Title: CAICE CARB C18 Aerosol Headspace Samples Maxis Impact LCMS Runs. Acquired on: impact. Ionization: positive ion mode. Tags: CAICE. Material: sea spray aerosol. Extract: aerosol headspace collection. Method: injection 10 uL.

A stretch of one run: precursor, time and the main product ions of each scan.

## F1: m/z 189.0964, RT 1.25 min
MZ                RelativeIntensity
-----------------------------------
119.0598          7
131.0598          13
132.0659          5
143.0628          3
159.0931          100
160.0957          12

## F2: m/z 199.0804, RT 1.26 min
MZ                RelativeIntensity
-----------------------------------
91.0979           9
98.9742           39
114.0524          30
119.0618          8
119.0857          9
121.0249          9
127.0667          8
132.0700          9
142.9600          9
145.0795          10
147.9579          8
156.0133          10
156.0695          9
156.1016          100
171.1347          10
183.0946          13
183.1169          9
184.0948          27

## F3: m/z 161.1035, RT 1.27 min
MZ                RelativeIntensity
-----------------------------------
118.0528          2
119.0601          11
145.0774          100
146.0840          43
147.0864          3

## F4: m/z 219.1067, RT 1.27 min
MZ                RelativeIntensity
-----------------------------------
92.0482           4
109.0754          4
117.0576          5
119.0607          68
120.0636          5
132.0704          5
133.0762          87
134.0800          8
145.0766          14
146.0833          4
147.0923          4
158.0944          7
159.0928          55
160.1002          100
161.1028          11
173.1073          10
175.1241          12
201.1041          4

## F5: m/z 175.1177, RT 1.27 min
MZ                RelativeIntensity
-----------------------------------
98.9725           17
113.9598          15
117.0517          14
118.0611          15
119.0609          62
120.0425          12
130.0630          33
131.0595          51
131.0802          28
132.0671          65
133.0764          100
134.0820          12
145.0800          35
157.0791          24
158.0850          42
159.0923          90
160.0989          68
173.1081          69

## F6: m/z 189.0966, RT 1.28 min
MZ                RelativeIntensity
-----------------------------------
104.0475          2
119.0601          5
131.0601          17
132.0684          3
133.0740          2
145.0757          5
156.0679          5
158.0830          5
159.0925          100
160.0952          11
171.0922          3

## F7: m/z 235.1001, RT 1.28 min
MZ                RelativeIntensity
-----------------------------------
119.0614          36
131.0607          34
132.0687          25
145.0772          19
147.0926          14
159.0915          67
160.0973          15
161.0722          40
162.0769          14
171.0921          24
173.1090          13
175.0870          14
183.0934          26
184.1011          75
189.1025          100
199.1224          70
200.1269          15
217.1337          28

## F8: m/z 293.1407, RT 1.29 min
MZ                RelativeIntensity
-----------------------------------
131.0602          20
132.0683          15
133.0748          8
145.0763          30
146.0804          5
159.0554          11
183.0924          19
184.0983          7
197.1080          12
198.1157          6
211.1231          7
229.1353          55
230.1372          9
239.1188          11
257.1302          100
258.1330          15
275.1403          23
276.1423          3

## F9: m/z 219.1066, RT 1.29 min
MZ                RelativeIntensity
-----------------------------------
107.0654          5
117.0567          5
119.0599          96
120.0630          7
131.0602          6
132.0678          9
133.0763          78
134.0793          9
143.0687          6
145.0753          14
157.0765          4
158.0956          10
159.0918          54
160.0995          100
161.1033          9
173.1084          11
175.1225          11
201.1038          8

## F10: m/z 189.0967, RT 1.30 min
MZ                RelativeIntensity
-----------------------------------
119.0586          15
131.0582          28
132.0673          11
133.0709          5
145.0798          12
146.0695          7
147.0489          6
156.0669          14
157.0774          13
158.0858          15
159.0923          100
160.0954          18
161.0718          4
169.0749          8
171.0918          16
173.1074          12
174.1124          5
186.8819          4

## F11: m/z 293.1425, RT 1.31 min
MZ                RelativeIntensity
-----------------------------------
131.0609          28
132.0680          24
133.0750          11
145.0765          33
159.0555          14
170.0834          4
183.0926          26
184.0986          8
197.1087          15
198.1159          7
211.1238          9
215.1190          6
229.1354          59
230.1381          9
239.1195          12
257.1307          100
258.1332          15
275.1405          28

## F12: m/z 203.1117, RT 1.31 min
MZ                RelativeIntensity
-----------------------------------
92.0496           5
114.0525          8
116.9038          3
119.0606          13
121.0052          4
131.0622          6
132.0671          9
133.0752          5
145.0761          100
146.0819          34
156.0999          11
158.1013          3
159.0921          11
170.0872          4
184.0998          4
187.0855          6
187.1252          4
188.0963          4

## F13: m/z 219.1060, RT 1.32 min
MZ                RelativeIntensity
-----------------------------------
92.0490           14
98.9735           25
104.0487          18
119.0606          77
120.0611          12
131.0607          31
132.0655          17
133.0770          61
145.0753          24
146.0707          12
157.0774          23
158.0897          12
159.0921          96
160.0994          100
161.1001          14
171.0951          16
174.0691          30
175.1240          11

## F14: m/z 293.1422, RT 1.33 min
MZ                RelativeIntensity
-----------------------------------
131.0608          25
132.0677          19
133.0744          7
145.0765          31
159.0554          10
183.0926          20
184.0987          7
197.1081          12
198.1149          6
201.1024          6
211.1241          8
215.1191          27
229.1355          44
230.1368          6
239.1185          14
257.1304          100
258.1326          16
275.1404          30

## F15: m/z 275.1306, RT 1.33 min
MZ                RelativeIntensity
-----------------------------------
109.0638          47
131.0598          24
132.0672          24
132.9574          34
133.0746          21
173.1078          25
173.9621          28
183.0919          43
191.9754          48
215.1155          22
231.1126          37
241.1329          55
255.1606          24
257.1294          42
259.1056          46
259.1435          100
260.1484          30
273.1573          29

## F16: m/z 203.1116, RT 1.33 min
MZ                RelativeIntensity
-----------------------------------
98.9739           19
99.9787           13
102.9958          14
116.9833          13
119.0604          36
120.0434          13
125.1082          13
130.9515          12
132.0684          17
142.9953          14
145.0749          100
146.0818          16
156.1017          23
157.0732          13
159.0946          32
163.0187          17
173.0990          14
187.0832          20

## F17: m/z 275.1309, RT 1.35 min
MZ                RelativeIntensity
-----------------------------------
109.0636          39
131.0614          24
132.0670          43
132.9589          12
133.0757          27
145.0734          25
159.0895          18
171.0919          17
183.0921          41
184.0980          17
199.1245          33
203.1177          12
231.1120          13
239.1538          35
241.1341          50
257.1280          14
259.1447          100
260.1466          19

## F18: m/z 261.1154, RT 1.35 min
MZ                RelativeIntensity
-----------------------------------
98.9741           39
131.0609          66
132.0694          21
145.0759          34
169.0780          20
173.1053          23
182.0816          50
183.0919          21
185.1069          28
197.1075          75
198.1107          32
199.1218          22
215.1194          51
225.1034          100
243.1125          65
243.1500          26
245.0945          24
245.1250          20

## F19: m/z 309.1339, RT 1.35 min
MZ                RelativeIntensity
-----------------------------------
131.0589          42
132.0650          29
145.0754          85
146.0820          22
147.0521          28
161.1046          48
172.0979          34
183.0944          38
197.1064          21
199.1229          37
201.1038          27
229.1329          43
253.1337          23
255.1105          32
271.1447          100
272.1439          37
289.1532          92
307.1627          44

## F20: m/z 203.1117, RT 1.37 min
MZ                RelativeIntensity
-----------------------------------
104.0428          4
128.9655          4
131.0606          17
132.0685          46
133.0755          25
134.0789          8
145.0758          100
146.0794          12
156.0996          4
157.0784          7
158.0847          6
159.0922          10
169.0746          5
170.0844          4
183.0875          5
185.1133          6
187.0849          5
187.1212          10

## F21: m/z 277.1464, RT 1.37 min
MZ                RelativeIntensity
-----------------------------------
109.0650          37
119.0551          13
131.0596          21
132.0670          27
133.0759          42
145.0741          28
159.0907          18
183.0921          38
184.0989          17
199.1250          41
201.1061          15
231.1137          14
239.1558          13
241.1336          58
242.1360          21
257.1308          14
259.1442          100
260.1479          17

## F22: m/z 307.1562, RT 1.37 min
MZ                RelativeIntensity
-----------------------------------
119.0582          19
131.0591          25
132.0683          24
133.0785          16
145.0755          59
147.0925          74
160.0831          15
161.1093          100
162.1100          25
171.0911          17
173.0650          16
199.1292          20
209.1049          17
229.1053          15
253.1359          15
271.1452          53
271.1825          14
289.1503          28

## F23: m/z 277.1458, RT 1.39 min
MZ                RelativeIntensity
-----------------------------------
109.0638          52
110.0695          20
119.0574          24
131.0594          48
132.0670          49
133.0760          100
145.0762          32
183.0943          97
187.0857          22
198.1084          22
199.1225          39
201.0996          20
223.1273          23
231.1159          20
239.1492          21
241.1355          79
242.1407          22
259.1478          70

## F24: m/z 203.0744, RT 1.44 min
MZ                RelativeIntensity
-----------------------------------
131.0596          32
132.0654          23
145.0772          25
146.0825          16
156.0677          22
157.0783          100
158.0874          68
159.0884          49
161.1059          18
168.0804          17
169.0728          17
171.0950          27
172.0972          31
185.0758          15
185.1117          16
186.1080          13
187.0878          23
187.1217          34

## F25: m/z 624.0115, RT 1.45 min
MZ                RelativeIntensity
-----------------------------------
248.9821          3
287.9443          2
331.9487          3
332.9410          2
351.9597          3
393.9684          4
413.9785          4
455.9924          3
475.9962          4
477.9888          5
540.0077          14
558.0126          5
622.0301          100

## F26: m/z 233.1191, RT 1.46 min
MZ                RelativeIntensity
-----------------------------------
114.9464          13
130.0633          7
130.9685          11
131.0597          35
131.9755          7
132.0674          13
132.9565          29
133.0835          7
142.9599          9
145.0335          7
146.0780          7
150.9693          9
158.0877          7
159.0940          100
171.0904          13
172.1168          10
183.0954          7
199.1207          8

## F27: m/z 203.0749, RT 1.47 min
MZ                RelativeIntensity
-----------------------------------
92.0532           12
130.0607          13
131.0603          59
132.0684          42
138.1176          14
143.0656          15
145.0738          47
156.0662          48
157.0763          100
158.0811          41
159.0907          23
169.0750          27
170.0831          14
171.0896          16
183.0878          13
185.1107          22
187.0847          37
187.1253          37

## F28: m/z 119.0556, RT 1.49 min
MZ                RelativeIntensity
-----------------------------------
55.0420           100
80.9894           93
92.0475           88

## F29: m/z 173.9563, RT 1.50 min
MZ                RelativeIntensity
-----------------------------------
97.9931           16
98.9757           17
103.0564          29
107.0081          19
114.9514          16
115.9597          17
118.0506          15
120.0708          15
131.0607          100
132.0670          73
132.9665          19
142.9574          15
145.0734          32
147.1053          18
152.0374          15
157.0803          19
158.0855          35
171.0853          17

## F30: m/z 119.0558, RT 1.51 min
MZ                RelativeIntensity
-----------------------------------
52.9174           49
75.0410           65
92.0500           100
98.0711           65
112.1265          40
